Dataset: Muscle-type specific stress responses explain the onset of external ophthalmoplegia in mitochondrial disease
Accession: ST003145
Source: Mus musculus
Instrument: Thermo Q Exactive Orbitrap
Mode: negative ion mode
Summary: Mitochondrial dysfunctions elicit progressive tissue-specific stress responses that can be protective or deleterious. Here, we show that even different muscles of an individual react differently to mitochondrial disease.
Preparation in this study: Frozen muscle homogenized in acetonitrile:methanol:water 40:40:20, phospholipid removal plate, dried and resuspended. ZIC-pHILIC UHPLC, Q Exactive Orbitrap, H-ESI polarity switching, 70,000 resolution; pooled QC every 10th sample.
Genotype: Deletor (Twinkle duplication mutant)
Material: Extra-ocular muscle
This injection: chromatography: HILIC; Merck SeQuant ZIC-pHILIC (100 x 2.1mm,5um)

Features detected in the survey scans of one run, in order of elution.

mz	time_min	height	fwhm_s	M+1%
194.989	12.18	5.1e5	14	-
425.130	12.18	2.7e5	15	-
601.139	12.20	7.3e5	13	-
198.918	12.20	3.5e5	19	-
216.928	12.22	1.6e6	15	-
133.056	12.22	5.4e5	14	-
132.974	12.22	4.9e5	8	-
425.081	12.22	3.3e5	8	-
61.006	12.24	5.0e6	7	-
118.952	12.24	3.8e6	22	-
136.962	12.24	1.7e6	23	-
60.999	12.24	1.1e6	6	-
180.952	12.24	1.1e6	28	-
260.892	12.24	7.1e5	18	-
156.013	12.24	3.4e5	96	-
147.030	12.24	3.2e5	22	-
220.983	12.24	3.1e5	23	-
525.143	12.26	7.7e5	14	-
238.910	12.26	7.6e5	21	-
405.101	12.26	6.0e5	16	-
202.934	12.28	6.1e5	27	-
220.900	12.28	5.6e5	16	-
383.119	12.28	3.3e5	7	-
102.990	12.28	1.6e5	5	-
158.944	12.30	5.1e6	32	-
144.975	12.30	2.0e6	14	-
59.985	12.30	2.6e5	6	-
122.968	12.31	3.6e6	11	-
300.885	12.31	3.3e5	7	-
98.974	12.31	1.7e5	7	-
135.030	12.37	5.7e5	18	-
156.943	12.37	3.4e5	20	-
98.967	12.37	3.1e5	13	-
114.056	12.37	2.4e5	8	-
224.916	12.39	2.8e6	38	-
166.054	12.41	2.5e5	9	-
60.998	12.43	1.8e6	5	-
263.038	12.45	2.2e6	13	-
241.031	12.45	1.3e6	11	-
264.908	12.45	9.4e5	40	-
